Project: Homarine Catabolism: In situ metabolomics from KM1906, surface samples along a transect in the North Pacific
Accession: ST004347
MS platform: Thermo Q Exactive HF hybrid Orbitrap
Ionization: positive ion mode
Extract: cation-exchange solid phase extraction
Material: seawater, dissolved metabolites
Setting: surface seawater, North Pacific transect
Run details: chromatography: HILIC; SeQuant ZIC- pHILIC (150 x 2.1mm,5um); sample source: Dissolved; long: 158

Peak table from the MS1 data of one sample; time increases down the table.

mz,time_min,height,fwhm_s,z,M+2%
399.891,5.38,1.6e4,6,-,-
230.065,5.38,1.5e4,32,-,-
180.096,5.39,5.3e4,25,-,-
98.090,5.39,3.8e4,6,-,-
404.033,5.39,3.3e4,26,-,-
191.111,5.39,3.2e4,33,-,-
416.374,5.39,1.9e4,46,-,-
456.884,5.39,1.8e4,32,-,-
512.087,5.39,1.6e4,19,-,-
306.182,5.39,1.5e4,6,-,-
124.019,5.39,1.5e4,10,-,-
136.022,5.41,6.7e4,111,-,-
132.066,5.41,5.5e4,33,-,-
285.201,5.42,4.9e4,99,-,-
97.992,5.42,2.1e4,10,-,-
136.103,5.44,2.5e4,37,-,-
166.080,5.44,1.7e4,14,-,-
316.285,5.45,2.1e4,31,-,-
182.109,5.47,5.3e4,25,-,-
273.254,5.47,2.1e4,24,-,-
105.034,5.47,2.0e4,112,-,-
165.139,5.47,1.7e4,52,-,-
170.154,5.47,1.7e4,11,-,-
150.091,5.47,1.4e4,8,-,-
134.090,5.48,7.4e4,8,-,-
475.298,5.48,2.2e4,39,-,-
251.223,5.48,1.9e4,28,-,-
359.205,5.48,1.8e4,6,-,-
126.092,5.48,1.7e4,5,-,-
141.510,5.50,3.1e4,30,-,-
183.169,5.50,1.9e4,44,-,-
101.080,5.50,1.8e4,9,-,-
214.984,5.50,1.5e4,11,-,-
136.051,5.51,7.2e4,27,-,-
151.092,5.51,4.0e4,27,-,-
140.640,5.51,3.3e4,32,-,-
157.170,5.51,1.8e4,14,-,-
212.165,5.51,1.7e4,8,-,-
213.185,5.51,1.5e4,7,-,-
226.211,5.51,1.4e4,7,-,-
198.128,5.53,2.9e4,116,-,-
141.162,5.53,2.2e4,17,-,-
262.144,5.53,2.1e4,13,-,-
225.066,5.53,1.9e4,12,-,-
243.207,5.53,1.8e4,8,-,-
225.135,5.55,2.5e4,32,-,-
131.163,5.55,2.2e4,42,-,-
126.075,5.55,1.5e4,9,-,-
289.249,5.56,2.3e4,16,-,-
133.084,5.58,4.0e4,29,-,-
399.891,5.58,1.8e4,4,-,-
227.301,5.59,2.8e4,37,-,-
125.082,5.59,2.3e4,32,-,-
104.107,5.59,2.2e4,12,-,-
149.117,5.59,2.1e4,14,-,-
127.075,5.59,1.8e4,5,-,-
492.324,5.62,5.9e4,139,1,-
278.212,5.62,1.6e4,10,-,-
226.160,5.64,5.8e4,28,-,-
144.081,5.64,2.7e4,47,-,-
101.060,5.64,2.4e4,23,-,-
428.276,5.64,2.2e4,29,-,-
78.035,5.64,1.8e4,31,-,-
186.197,5.64,1.8e4,16,-,-
284.295,5.64,1.8e4,22,-,-
246.243,5.64,1.5e4,16,-,-
119.061,5.65,3.7e4,23,-,-
416.374,5.65,1.8e4,31,-,-
244.264,5.67,3.0e4,31,-,-
60.058,5.67,2.7e4,17,-,-
186.186,5.67,2.5e4,39,-,-
343.155,5.67,2.2e4,17,-,-
334.311,5.67,2.2e4,8,-,-
382.877,5.67,1.8e4,11,-,-
148.035,5.67,1.5e4,13,-,-
136.100,5.68,2.3e4,28,-,-
75.094,5.68,1.9e4,36,-,-
243.207,5.68,1.9e4,85,-,-
84.058,5.70,2.8e4,6,-,-
185.165,5.70,2.4e4,34,-,-
129.103,5.70,2.2e4,26,-,-
98.091,5.71,7.1e4,28,-,-
127.051,5.71,3.6e4,44,-,-
213.094,5.71,1.7e4,36,-,-
278.203,5.71,1.5e4,7,-,-
357.099,5.73,3.2e4,194,-,-
166.086,5.73,2.9e4,45,-,-
399.891,5.73,2.2e4,16,-,-
211.097,5.73,1.7e4,9,-,-
97.051,5.74,1.8e4,14,-,-
200.134,5.76,3.1e4,38,-,-
133.106,5.76,2.8e4,15,-,-
273.254,5.76,1.9e4,68,-,-
141.162,5.76,1.8e4,5,-,-
98.088,5.76,1.7e4,16,-,-
474.895,5.77,4.2e4,15,-,-
213.114,5.77,1.6e4,30,-,-
316.189,5.79,2.7e4,27,-,-
114.067,5.79,2.3e4,24,-,-
136.112,5.79,2.1e4,33,-,-
128.144,5.79,1.9e4,10,-,-
153.091,5.79,1.8e4,10,-,-
239.129,5.79,1.7e4,19,-,-
401.888,5.79,1.7e4,60,-,-
104.037,5.79,1.5e4,12,-,-
112.095,5.80,4.2e4,17,-,-
84.058,5.80,3.7e4,25,-,-
218.212,5.80,1.9e4,70,-,-
311.021,5.80,1.8e4,20,-,-
356.280,5.80,1.8e4,77,-,-
319.056,5.80,1.7e4,6,-,-
113.079,5.80,1.4e4,11,-,-
193.134,5.82,2.6e4,33,-,-
264.160,5.82,2.1e4,9,-,-
71.069,5.82,2.1e4,95,-,-
200.969,5.82,1.7e4,9,-,-
399.395,5.82,1.6e4,9,-,-
358.202,5.83,5.3e4,224,-,-
290.269,5.83,5.0e4,116,-,-
191.164,5.83,3.2e4,30,-,-
227.298,5.83,2.8e4,19,-,-
398.375,5.83,2.7e4,26,-,-
199.049,5.83,1.9e4,10,-,-
155.118,5.83,1.8e4,80,-,-
160.134,5.83,1.7e4,10,-,-
111.081,5.83,1.7e4,54,-,-
183.102,5.83,1.7e4,75,-,-
139.112,5.83,1.7e4,15,-,-
336.326,5.85,5.2e4,29,-,-
424.264,5.85,4.6e4,199,-,-
240.233,5.85,2.2e4,7,-,-
170.154,5.85,2.0e4,16,-,-
304.248,5.85,1.8e4,7,-,-
334.311,5.85,1.8e4,6,-,-
340.349,5.85,1.7e4,6,-,-
212.165,5.85,1.6e4,6,-,-
183.150,5.85,1.5e4,30,-,-
121.072,5.87,4.1e4,18,-,-
62.044,5.87,2.4e4,26,-,-
251.985,5.87,2.0e4,13,-,-
162.985,5.87,1.6e4,7,-,-
447.348,5.87,1.5e4,6,-,-
156.102,5.87,1.5e4,16,-,-
173.130,5.88,2.7e4,21,-,-
127.075,5.88,1.6e4,29,-,-
96.045,5.90,5.8e4,48,-,-
324.217,5.90,2.8e4,36,-,-
167.107,5.90,2.8e4,38,-,-
680.482,5.90,2.7e4,39,-,-
339.088,5.90,2.0e4,33,-,-
533.281,5.90,1.9e4,8,-,-
208.181,5.90,1.6e4,37,-,-
117.066,5.90,1.6e4,6,-,-
709.516,5.91,2.0e4,21,-,-
197.154,5.91,1.7e4,27,-,-
154.050,5.91,1.6e4,7,-,-
230.065,5.91,1.6e4,6,-,-
158.081,5.91,1.5e4,27,-,-
195.027,5.93,5.2e4,40,-,-
120.081,5.93,2.7e4,30,-,-
382.878,5.93,2.2e4,23,-,-
136.076,5.93,1.6e4,8,-,-
152.128,5.93,1.5e4,11,-,-
170.118,5.93,1.5e4,11,-,-
288.254,5.94,1.9e4,28,-,-
264.160,5.94,1.6e4,22,-,-
506.041,5.94,1.5e4,10,-,-
180.982,5.94,1.5e4,13,-,-
245.981,5.96,2.1e4,20,-,-
137.108,5.96,1.7e4,69,-,-
97.065,5.96,1.6e4,15,-,-
127.125,5.97,2.3e4,26,-,-
355.935,5.97,1.8e4,14,-,-
85.052,5.97,1.8e4,20,-,-
234.134,5.97,1.5e4,50,-,-
112.062,6.02,6.7e4,24,-,-
102.067,6.02,4.8e4,25,-,-
96.056,6.02,3.1e4,15,-,-
460.270,6.02,1.9e4,33,-,-
89.060,6.02,1.9e4,61,-,-
84.081,6.02,1.7e4,61,-,-
98.061,6.02,1.6e4,20,-,-
239.128,6.02,1.6e4,6,-,-
172.133,6.02,1.4e4,11,-,-
343.296,6.04,5.8e4,269,-,-
106.066,6.04,1.7e4,7,-,-
165.139,6.05,2.0e4,87,-,-
142.004,6.05,1.9e4,53,-,-
182.118,6.05,1.7e4,32,-,-
289.249,6.07,2.6e4,73,-,-
520.356,6.07,2.6e4,93,-,-
302.306,6.07,1.9e4,42,-,-
447.348,6.07,1.8e4,5,-,-
382.131,6.07,1.6e4,15,-,-
168.123,6.07,1.5e4,22,-,-
128.071,6.07,1.5e4,17,-,-
126.055,6.08,2.3e4,14,-,-
306.181,6.08,1.5e4,37,-,-
63.064,6.08,1.5e4,23,-,-
186.197,6.11,2.0e4,79,-,-
